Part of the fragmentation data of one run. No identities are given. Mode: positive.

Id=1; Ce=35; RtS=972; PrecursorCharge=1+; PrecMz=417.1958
315.146 Th, 431
324.770 Th, 467
329.120 Th, 919
354.891 Th, 476
371.188 Th, 999
371.871 Th, 511
397.097 Th, 453
398.365 Th, 691
399.203 Th, 883
400.296 Th, 799

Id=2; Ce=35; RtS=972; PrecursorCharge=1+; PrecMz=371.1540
236.986 Th, 636
255.080 Th, 225
267.141 Th, 102
280.993 Th, 481
289.360 Th, 122
309.161 Th, 524
325.008 Th, 999
334.778 Th, 171
353.045 Th, 624
355.198 Th, 473

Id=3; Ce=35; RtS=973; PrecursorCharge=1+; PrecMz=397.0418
248.967 Th, 438
260.946 Th, 458
263.054 Th, 579
273.024 Th, 129
280.954 Th, 422
306.951 Th, 999
308.869 Th, 94
335.003 Th, 666
350.991 Th, 517
379.055 Th, 778

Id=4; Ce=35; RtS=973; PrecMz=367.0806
188.164 Th, 63
218.924 Th, 536
279.008 Th, 74
302.940 Th, 70
321.034 Th, 999
348.146 Th, 45
349.133 Th, 61

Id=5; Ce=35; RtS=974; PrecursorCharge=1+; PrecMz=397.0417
248.988 Th, 531
260.999 Th, 503
262.976 Th, 715
280.948 Th, 489
306.298 Th, 108
306.910 Th, 999
309.098 Th, 109
335.033 Th, 695
351.087 Th, 650
378.981 Th, 870

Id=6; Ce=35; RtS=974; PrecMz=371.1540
117.916 Th, 209
237.019 Th, 619
254.853 Th, 188
267.277 Th, 225
280.850 Th, 614
283.160 Th, 273
309.157 Th, 478
325.030 Th, 999
353.036 Th, 991
355.083 Th, 167

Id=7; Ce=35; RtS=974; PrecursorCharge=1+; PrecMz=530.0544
243.948 Th, 143
306.108 Th, 108
321.345 Th, 246
322.031 Th, 539
393.311 Th, 119
394.829 Th, 277
396.137 Th, 999
425.986 Th, 158
486.127 Th, 215
512.064 Th, 151

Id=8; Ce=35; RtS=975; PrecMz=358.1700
115.026 Th, 51
208.870 Th, 83
258.210 Th, 44
258.823 Th, 272
294.851 Th, 999
339.208 Th, 43
341.049 Th, 156

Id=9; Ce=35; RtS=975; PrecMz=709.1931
405.196 Th, 999
501.211 Th, 143
517.141 Th, 155
533.098 Th, 255
575.065 Th, 235
587.233 Th, 157
609.097 Th, 272
611.055 Th, 605
639.667 Th, 480
667.780 Th, 148

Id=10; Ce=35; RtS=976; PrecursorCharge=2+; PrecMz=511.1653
304.856 Th, 269
349.267 Th, 486
376.952 Th, 999
379.404 Th, 218
413.203 Th, 314
420.133 Th, 377
431.097 Th, 182
431.962 Th, 274
465.033 Th, 241
493.229 Th, 585

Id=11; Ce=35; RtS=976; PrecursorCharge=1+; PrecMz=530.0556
232.000 Th, 160
304.856 Th, 156
321.091 Th, 423
321.965 Th, 459
345.133 Th, 543
395.040 Th, 778
396.062 Th, 999
426.072 Th, 467
428.195 Th, 270
476.299 Th, 202

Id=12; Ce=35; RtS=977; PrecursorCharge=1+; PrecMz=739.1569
327.402 Th, 153
532.047 Th, 214
548.294 Th, 632
578.228 Th, 999
589.948 Th, 358
605.787 Th, 373
657.075 Th, 239
723.621 Th, 256

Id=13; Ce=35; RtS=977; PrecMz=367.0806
170.064 Th, 49
187.940 Th, 70
218.918 Th, 613
277.073 Th, 42
278.876 Th, 69
285.105 Th, 41
302.844 Th, 109
320.988 Th, 999
349.155 Th, 80

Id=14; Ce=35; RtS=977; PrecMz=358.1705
150.041 Th, 46
208.949 Th, 139
229.092 Th, 67
295.054 Th, 999
339.752 Th, 161

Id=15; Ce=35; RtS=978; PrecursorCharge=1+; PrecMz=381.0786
201.074 Th, 381
219.008 Th, 289
247.139 Th, 90
264.877 Th, 44
290.698 Th, 102
319.052 Th, 193
337.155 Th, 63
345.087 Th, 172
362.385 Th, 72
363.024 Th, 999

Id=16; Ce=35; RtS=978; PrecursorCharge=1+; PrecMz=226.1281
145.033 Th, 47
162.865 Th, 999
180.032 Th, 188
198.086 Th, 68
209.824 Th, 49

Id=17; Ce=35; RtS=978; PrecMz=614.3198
362.112 Th, 497
405.450 Th, 362
438.068 Th, 999
439.203 Th, 470
451.772 Th, 814
480.108 Th, 785
482.304 Th, 538
485.400 Th, 836
504.256 Th, 857
595.067 Th, 565

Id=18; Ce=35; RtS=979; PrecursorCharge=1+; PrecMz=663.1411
287.135 Th, 54
397.029 Th, 51
437.116 Th, 201
455.182 Th, 999
645.440 Th, 77

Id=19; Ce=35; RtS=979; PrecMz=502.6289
292.922 Th, 416
294.026 Th, 578
309.044 Th, 135
353.093 Th, 107
367.057 Th, 944
368.206 Th, 999
457.056 Th, 123
458.006 Th, 143
484.198 Th, 139
485.072 Th, 189

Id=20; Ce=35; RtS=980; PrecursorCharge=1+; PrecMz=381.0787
201.072 Th, 310
219.047 Th, 276
246.961 Th, 111
290.797 Th, 95
318.957 Th, 85
336.056 Th, 56
337.072 Th, 74
344.947 Th, 223
363.026 Th, 999

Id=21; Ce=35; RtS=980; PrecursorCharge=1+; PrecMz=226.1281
162.942 Th, 120
208.215 Th, 123
208.850 Th, 999

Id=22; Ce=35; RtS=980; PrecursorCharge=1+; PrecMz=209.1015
145.009 Th, 109
162.862 Th, 999
167.989 Th, 141
181.084 Th, 47
190.986 Th, 182

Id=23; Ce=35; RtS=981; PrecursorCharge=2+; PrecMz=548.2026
181.028 Th, 304
201.941 Th, 310
281.146 Th, 259
296.507 Th, 466
316.274 Th, 238
397.160 Th, 392
413.342 Th, 797
415.997 Th, 460
511.600 Th, 323
516.891 Th, 999

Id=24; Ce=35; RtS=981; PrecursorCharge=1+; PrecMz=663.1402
305.180 Th, 76
321.156 Th, 69
368.817 Th, 63
455.000 Th, 999
495.278 Th, 65
496.913 Th, 46
501.315 Th, 134
526.991 Th, 55
529.349 Th, 62
626.047 Th, 82

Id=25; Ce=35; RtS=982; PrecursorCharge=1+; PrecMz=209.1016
144.948 Th, 88
162.958 Th, 999
167.996 Th, 94
177.087 Th, 44
181.012 Th, 51
191.100 Th, 216

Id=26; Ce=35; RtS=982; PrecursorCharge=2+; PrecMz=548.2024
296.028 Th, 999
340.298 Th, 621
414.420 Th, 439
443.587 Th, 974
450.019 Th, 305
460.266 Th, 401
487.827 Th, 599
519.579 Th, 329
529.579 Th, 344
530.231 Th, 275

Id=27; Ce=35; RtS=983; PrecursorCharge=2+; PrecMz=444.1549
236.113 Th, 55
339.979 Th, 999
340.880 Th, 40
471.125 Th, 74

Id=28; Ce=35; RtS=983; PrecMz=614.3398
392.021 Th, 410
405.071 Th, 182
405.980 Th, 999
435.853 Th, 177
437.948 Th, 531
441.459 Th, 149
480.055 Th, 219
535.972 Th, 139
542.029 Th, 340
597.049 Th, 202

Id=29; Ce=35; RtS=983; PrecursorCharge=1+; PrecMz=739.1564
483.176 Th, 770
486.121 Th, 691
542.243 Th, 158
606.054 Th, 999
698.321 Th, 285
722.501 Th, 704

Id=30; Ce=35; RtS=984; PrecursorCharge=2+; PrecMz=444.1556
236.018 Th, 56
339.164 Th, 57
340.017 Th, 999
471.123 Th, 63

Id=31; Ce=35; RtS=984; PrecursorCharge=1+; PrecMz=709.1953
327.349 Th, 76
387.266 Th, 70
405.450 Th, 205
517.085 Th, 934
574.970 Th, 162
611.032 Th, 999
663.250 Th, 190
664.511 Th, 82

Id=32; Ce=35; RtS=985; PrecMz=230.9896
142.906 Th, 88
158.928 Th, 247
168.905 Th, 522
171.118 Th, 95
183.877 Th, 225
185.066 Th, 896
186.841 Th, 131
195.142 Th, 93
212.266 Th, 76
213.109 Th, 999

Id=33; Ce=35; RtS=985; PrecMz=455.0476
319.011 Th, 41
349.034 Th, 156
351.092 Th, 52
393.025 Th, 105
419.103 Th, 122
437.023 Th, 999

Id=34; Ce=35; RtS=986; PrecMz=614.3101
254.148 Th, 423
279.871 Th, 309
331.979 Th, 197
374.941 Th, 230
405.269 Th, 416
434.024 Th, 207
436.183 Th, 358
479.740 Th, 999
510.154 Th, 704
517.322 Th, 254

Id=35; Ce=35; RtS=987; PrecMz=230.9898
158.969 Th, 166
167.906 Th, 58
168.914 Th, 366
171.196 Th, 58
183.944 Th, 145
185.008 Th, 999
187.031 Th, 211
203.078 Th, 294
210.050 Th, 79
213.070 Th, 625

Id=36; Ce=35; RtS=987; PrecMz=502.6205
246.966 Th, 61
293.114 Th, 347
294.047 Th, 321
340.254 Th, 74
367.138 Th, 383
368.006 Th, 999
369.045 Th, 67
397.831 Th, 58
466.336 Th, 74
484.180 Th, 108

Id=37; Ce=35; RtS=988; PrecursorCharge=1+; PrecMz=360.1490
126.968 Th, 51
162.986 Th, 50
180.057 Th, 49
198.035 Th, 48
288.902 Th, 202
306.903 Th, 86
324.168 Th, 205
324.884 Th, 999
342.199 Th, 89
342.845 Th, 765

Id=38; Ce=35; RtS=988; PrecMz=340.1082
145.035 Th, 113
162.999 Th, 211
174.909 Th, 46
208.855 Th, 141
213.076 Th, 125
236.031 Th, 999
294.026 Th, 65
295.979 Th, 107
316.950 Th, 455
321.968 Th, 89

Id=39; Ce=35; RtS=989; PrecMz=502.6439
292.983 Th, 227
294.177 Th, 540
295.137 Th, 145
340.807 Th, 91
366.795 Th, 181
368.134 Th, 999
376.074 Th, 108
398.085 Th, 169
399.142 Th, 90
493.057 Th, 102

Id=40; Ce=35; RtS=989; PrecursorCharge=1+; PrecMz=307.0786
161.948 Th, 280
179.000 Th, 999
233.066 Th, 160
290.089 Th, 68

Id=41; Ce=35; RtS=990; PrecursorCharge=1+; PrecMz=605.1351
397.061 Th, 999
471.231 Th, 61

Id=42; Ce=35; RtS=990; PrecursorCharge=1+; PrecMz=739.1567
397.074 Th, 283
426.981 Th, 409
516.768 Th, 661
558.224 Th, 299
603.489 Th, 282
604.899 Th, 295
605.631 Th, 595
641.110 Th, 999
643.510 Th, 559
695.719 Th, 476

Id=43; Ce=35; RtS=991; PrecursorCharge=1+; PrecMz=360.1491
126.880 Th, 56
180.005 Th, 66
276.757 Th, 56
289.062 Th, 190
306.241 Th, 60
306.966 Th, 78
324.122 Th, 153
324.932 Th, 999
342.335 Th, 144
342.983 Th, 627

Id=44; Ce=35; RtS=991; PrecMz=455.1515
349.113 Th, 146
393.117 Th, 52
419.125 Th, 96
437.047 Th, 999

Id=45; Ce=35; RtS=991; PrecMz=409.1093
204.114 Th, 127
247.077 Th, 136
275.202 Th, 72
303.329 Th, 83
304.321 Th, 176
305.191 Th, 183
318.985 Th, 92
363.059 Th, 426
373.056 Th, 80
391.085 Th, 999

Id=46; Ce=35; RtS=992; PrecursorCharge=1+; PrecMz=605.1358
397.032 Th, 999
471.079 Th, 54

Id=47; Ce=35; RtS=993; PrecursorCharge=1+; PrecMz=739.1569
369.051 Th, 251
381.335 Th, 999
397.091 Th, 779
414.005 Th, 364
478.740 Th, 259
605.199 Th, 556
640.618 Th, 561
650.825 Th, 318
727.884 Th, 242
729.163 Th, 951

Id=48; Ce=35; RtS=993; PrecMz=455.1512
321.061 Th, 45
349.073 Th, 125
393.065 Th, 45
419.052 Th, 130
437.064 Th, 999

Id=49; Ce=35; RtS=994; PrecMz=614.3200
385.795 Th, 391
389.906 Th, 562
436.128 Th, 552
438.159 Th, 999
453.690 Th, 776
480.152 Th, 554
523.646 Th, 991
528.151 Th, 410
539.593 Th, 518
596.227 Th, 691

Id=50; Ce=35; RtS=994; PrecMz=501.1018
247.077 Th, 43
293.069 Th, 563
321.030 Th, 127
365.353 Th, 124
367.041 Th, 999
397.057 Th, 63
482.884 Th, 44

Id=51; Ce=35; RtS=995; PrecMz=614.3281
361.808 Th, 437
391.413 Th, 261
405.206 Th, 282
437.828 Th, 677
444.167 Th, 420
479.126 Th, 612
480.145 Th, 999
550.364 Th, 344
567.786 Th, 560
570.503 Th, 287

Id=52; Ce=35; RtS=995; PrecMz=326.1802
118.050 Th, 153
163.060 Th, 71
214.943 Th, 46
235.963 Th, 54
268.216 Th, 286
269.185 Th, 999
270.268 Th, 181
308.017 Th, 80
309.237 Th, 67
316.949 Th, 58

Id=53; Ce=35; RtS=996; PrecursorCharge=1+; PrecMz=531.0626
277.158 Th, 41
278.027 Th, 51
369.109 Th, 54
397.059 Th, 398
398.090 Th, 999

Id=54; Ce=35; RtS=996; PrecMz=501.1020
293.025 Th, 518
321.095 Th, 122
366.945 Th, 999
397.112 Th, 126
427.271 Th, 49
483.150 Th, 46

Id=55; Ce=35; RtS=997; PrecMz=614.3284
272.058 Th, 516
348.033 Th, 496
360.343 Th, 835
438.221 Th, 999
452.281 Th, 675
465.679 Th, 517
480.090 Th, 323
481.846 Th, 656
509.841 Th, 332
559.348 Th, 444

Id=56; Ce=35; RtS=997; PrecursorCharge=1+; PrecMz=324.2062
118.013 Th, 105
213.184 Th, 48
221.949 Th, 53
268.222 Th, 239
269.162 Th, 999
270.260 Th, 226
307.938 Th, 87
309.028 Th, 80

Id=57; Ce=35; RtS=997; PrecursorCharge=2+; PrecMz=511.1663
289.136 Th, 110
303.103 Th, 102
316.924 Th, 165
331.010 Th, 154
363.374 Th, 99
377.050 Th, 999
406.287 Th, 102
464.740 Th, 195
489.911 Th, 215
493.292 Th, 164

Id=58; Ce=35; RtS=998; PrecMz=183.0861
111.024 Th, 42
128.988 Th, 93
141.020 Th, 105
141.974 Th, 167
147.036 Th, 568
160.014 Th, 52
164.988 Th, 999

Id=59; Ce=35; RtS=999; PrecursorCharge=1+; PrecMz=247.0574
86.052 Th, 123
156.057 Th, 86
156.906 Th, 97
173.074 Th, 142
201.040 Th, 460
205.014 Th, 69
211.946 Th, 102
219.103 Th, 104
228.212 Th, 249
229.061 Th, 999

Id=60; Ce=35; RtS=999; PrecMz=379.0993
181.139 Th, 364
217.005 Th, 117
245.085 Th, 140
247.192 Th, 133
282.086 Th, 111
301.163 Th, 104
312.729 Th, 120
314.118 Th, 135
333.118 Th, 314
361.239 Th, 999

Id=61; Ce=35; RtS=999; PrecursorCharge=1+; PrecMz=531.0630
276.959 Th, 96
306.957 Th, 85
369.072 Th, 67
397.082 Th, 999

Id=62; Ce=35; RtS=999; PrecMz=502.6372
293.044 Th, 699
294.088 Th, 467
322.156 Th, 88
339.656 Th, 99
367.139 Th, 806
368.121 Th, 999
398.174 Th, 334
406.727 Th, 161
474.788 Th, 134
478.728 Th, 161

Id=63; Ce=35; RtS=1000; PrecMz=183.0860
68.928 Th, 46
110.964 Th, 49
128.979 Th, 119
140.997 Th, 102
141.890 Th, 221
146.933 Th, 489
159.899 Th, 45
165.046 Th, 999

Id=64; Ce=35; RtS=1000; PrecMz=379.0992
181.029 Th, 422
243.213 Th, 247
261.156 Th, 273
277.125 Th, 293
298.059 Th, 229
313.223 Th, 229
317.077 Th, 585
342.969 Th, 378
360.334 Th, 408
361.177 Th, 999

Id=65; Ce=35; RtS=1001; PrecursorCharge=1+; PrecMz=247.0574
86.100 Th, 335
126.979 Th, 83
156.019 Th, 85
185.022 Th, 182
186.921 Th, 121
201.033 Th, 557
204.988 Th, 53
228.059 Th, 219
229.065 Th, 999
231.938 Th, 180

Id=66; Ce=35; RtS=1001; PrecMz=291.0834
174.950 Th, 45
201.087 Th, 64
229.059 Th, 208
245.202 Th, 83
255.028 Th, 67
272.139 Th, 49
273.087 Th, 999

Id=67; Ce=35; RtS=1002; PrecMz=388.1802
162.878 Th, 354
208.907 Th, 892
321.159 Th, 198
325.076 Th, 999
342.166 Th, 215
344.062 Th, 93
359.789 Th, 123
364.860 Th, 117
367.971 Th, 176
370.409 Th, 603

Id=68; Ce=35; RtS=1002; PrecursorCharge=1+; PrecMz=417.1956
283.281 Th, 126
301.942 Th, 205
321.324 Th, 114
329.245 Th, 145
345.049 Th, 223
355.250 Th, 136
380.422 Th, 263
385.068 Th, 116
399.207 Th, 999
400.453 Th, 245

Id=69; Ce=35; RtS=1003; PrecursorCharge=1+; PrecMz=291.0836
174.991 Th, 62
229.037 Th, 348
230.938 Th, 43
254.988 Th, 108
273.151 Th, 999

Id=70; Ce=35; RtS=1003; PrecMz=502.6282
202.973 Th, 187
293.079 Th, 383
293.996 Th, 679
321.208 Th, 114
331.196 Th, 137
367.157 Th, 244
368.107 Th, 999
398.278 Th, 375
403.721 Th, 135
483.851 Th, 142

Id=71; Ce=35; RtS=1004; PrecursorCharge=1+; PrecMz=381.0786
201.009 Th, 396
219.002 Th, 668
247.122 Th, 105
290.312 Th, 58
319.084 Th, 191
320.103 Th, 79
344.976 Th, 190
346.202 Th, 68
363.045 Th, 999
364.134 Th, 361

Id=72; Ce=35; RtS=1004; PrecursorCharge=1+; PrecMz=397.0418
248.918 Th, 525
260.955 Th, 449
263.008 Th, 576
272.989 Th, 107
280.968 Th, 449
306.931 Th, 999
335.085 Th, 617
351.005 Th, 556
361.031 Th, 91
378.955 Th, 898

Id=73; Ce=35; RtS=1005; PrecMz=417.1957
242.052 Th, 163
252.919 Th, 206
255.128 Th, 221
283.089 Th, 429
312.744 Th, 169
325.957 Th, 156
380.808 Th, 143
387.014 Th, 600
394.429 Th, 179
399.054 Th, 999

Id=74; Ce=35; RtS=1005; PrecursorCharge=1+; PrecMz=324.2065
220.105 Th, 44
268.152 Th, 999

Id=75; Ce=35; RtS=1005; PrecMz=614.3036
402.328 Th, 284
435.980 Th, 357
437.838 Th, 547
443.006 Th, 436
480.027 Th, 999
518.667 Th, 403
520.074 Th, 377
532.237 Th, 418
568.253 Th, 528
597.352 Th, 215

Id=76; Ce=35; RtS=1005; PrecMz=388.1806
162.984 Th, 240
208.868 Th, 999
226.201 Th, 133
283.705 Th, 121
325.042 Th, 795
342.040 Th, 89
344.396 Th, 89
367.820 Th, 91
370.144 Th, 463
370.899 Th, 536

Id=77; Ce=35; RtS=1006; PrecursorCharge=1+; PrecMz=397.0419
248.942 Th, 489
261.009 Th, 530
262.905 Th, 629
272.942 Th, 131
280.903 Th, 499
289.017 Th, 124
306.901 Th, 999
335.068 Th, 686
351.032 Th, 549
378.972 Th, 830

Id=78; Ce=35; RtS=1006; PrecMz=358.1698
115.059 Th, 89
178.891 Th, 58
208.970 Th, 171
258.794 Th, 490
294.348 Th, 321
295.040 Th, 999
340.299 Th, 546
340.925 Th, 385

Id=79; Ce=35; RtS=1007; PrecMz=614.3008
332.298 Th, 452
378.020 Th, 374
389.338 Th, 326
405.101 Th, 412
436.156 Th, 362
438.123 Th, 655
442.437 Th, 999
479.993 Th, 626
525.153 Th, 727
568.111 Th, 901

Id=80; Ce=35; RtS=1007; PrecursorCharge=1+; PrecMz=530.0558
278.070 Th, 58
321.096 Th, 97
322.070 Th, 122
353.949 Th, 55
394.925 Th, 364
396.073 Th, 999
426.095 Th, 91
474.751 Th, 53
485.227 Th, 74
511.119 Th, 60

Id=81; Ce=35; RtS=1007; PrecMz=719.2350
377.044 Th, 184
510.971 Th, 198
526.865 Th, 150
533.782 Th, 155
584.810 Th, 999
587.328 Th, 250
614.909 Th, 215
621.250 Th, 322
647.023 Th, 110
701.324 Th, 308

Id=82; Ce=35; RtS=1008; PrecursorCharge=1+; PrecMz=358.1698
114.887 Th, 60
208.950 Th, 118
258.761 Th, 372
295.013 Th, 999
340.092 Th, 194
340.802 Th, 519

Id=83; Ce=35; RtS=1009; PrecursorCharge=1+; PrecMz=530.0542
278.138 Th, 45
322.145 Th, 152
338.103 Th, 46
365.303 Th, 67
367.930 Th, 223
395.088 Th, 534
396.071 Th, 999
412.907 Th, 74

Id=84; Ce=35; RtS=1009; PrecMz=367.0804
170.037 Th, 82
188.005 Th, 138
218.934 Th, 579
302.973 Th, 98
306.976 Th, 43
321.051 Th, 999
348.099 Th, 54
348.996 Th, 117

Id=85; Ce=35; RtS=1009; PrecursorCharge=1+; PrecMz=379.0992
289.329 Th, 57
318.809 Th, 45
336.035 Th, 999
361.084 Th, 99
362.039 Th, 57

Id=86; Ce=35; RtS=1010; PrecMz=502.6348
232.101 Th, 81
293.091 Th, 387
294.199 Th, 417
310.281 Th, 85
325.931 Th, 101
367.087 Th, 999
368.037 Th, 952
396.262 Th, 91
429.287 Th, 86
483.927 Th, 164

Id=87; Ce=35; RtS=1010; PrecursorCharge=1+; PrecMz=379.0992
201.016 Th, 175
219.057 Th, 209
247.128 Th, 79
291.100 Th, 72
319.058 Th, 217
336.002 Th, 59
337.024 Th, 75
345.116 Th, 218
363.045 Th, 999

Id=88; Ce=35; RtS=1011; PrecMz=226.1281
162.903 Th, 138
208.244 Th, 239
208.881 Th, 999

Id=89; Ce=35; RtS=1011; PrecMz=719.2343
435.010 Th, 210
436.774 Th, 203
451.264 Th, 408
496.878 Th, 425
525.591 Th, 183
553.158 Th, 325
584.979 Th, 999
605.129 Th, 203
621.176 Th, 422
700.949 Th, 321

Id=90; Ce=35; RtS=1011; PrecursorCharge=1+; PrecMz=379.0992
251.177 Th, 77
336.001 Th, 999
362.197 Th, 86

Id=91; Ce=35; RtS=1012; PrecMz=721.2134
298.074 Th, 292
334.981 Th, 542
514.824 Th, 219
528.849 Th, 285
530.678 Th, 248
577.295 Th, 239
587.063 Th, 999
677.482 Th, 244
702.788 Th, 480
703.492 Th, 250

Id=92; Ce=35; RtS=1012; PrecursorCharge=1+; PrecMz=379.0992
201.020 Th, 220
219.003 Th, 218
275.039 Th, 50
290.910 Th, 73
318.957 Th, 154
336.989 Th, 93
345.026 Th, 142
363.101 Th, 999

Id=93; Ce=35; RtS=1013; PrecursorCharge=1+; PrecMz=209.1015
145.031 Th, 72
162.920 Th, 999
167.937 Th, 147
181.062 Th, 42
191.006 Th, 213
192.998 Th, 53

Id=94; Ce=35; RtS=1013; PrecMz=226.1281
162.953 Th, 148
208.197 Th, 240
208.876 Th, 999

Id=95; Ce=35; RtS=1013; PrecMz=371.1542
118.075 Th, 127
237.072 Th, 999
254.937 Th, 156
280.943 Th, 547
309.081 Th, 500
311.181 Th, 115
324.952 Th, 321
334.696 Th, 128
353.125 Th, 775
355.206 Th, 169

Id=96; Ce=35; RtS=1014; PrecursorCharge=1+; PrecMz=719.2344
321.026 Th, 54
453.181 Th, 314
499.007 Th, 111
529.266 Th, 999
559.268 Th, 68
576.226 Th, 46
587.017 Th, 655
652.450 Th, 155

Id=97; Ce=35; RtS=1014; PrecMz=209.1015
144.961 Th, 105
163.021 Th, 999
165.019 Th, 45
168.021 Th, 175
176.945 Th, 52
181.077 Th, 72
191.120 Th, 320
193.152 Th, 42

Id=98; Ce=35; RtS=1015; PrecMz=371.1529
237.100 Th, 960
254.770 Th, 195
280.914 Th, 707
290.058 Th, 212
309.128 Th, 999
310.966 Th, 176
325.021 Th, 603
335.087 Th, 257
353.045 Th, 726
355.186 Th, 228

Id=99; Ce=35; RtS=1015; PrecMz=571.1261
348.988 Th, 74
362.997 Th, 587
379.175 Th, 272
395.197 Th, 999
437.202 Th, 119
438.947 Th, 126
455.217 Th, 65
460.726 Th, 43
552.199 Th, 114
553.164 Th, 382

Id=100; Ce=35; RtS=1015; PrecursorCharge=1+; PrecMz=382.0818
200.989 Th, 496
218.991 Th, 427
247.041 Th, 168
290.935 Th, 184
319.110 Th, 153
319.966 Th, 108
345.099 Th, 216
346.116 Th, 69
363.031 Th, 999
363.938 Th, 291

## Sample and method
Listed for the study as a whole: Petroselinum crispum, blank sample
MS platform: LTQ-FT (Thermo Fisher Scientific)
Sample: tissue: shoot; cultivar: Paramount; treatment: cultivation shelf grown; organism: Petroselinum crispum
Title: LC-MS analysis of parsley
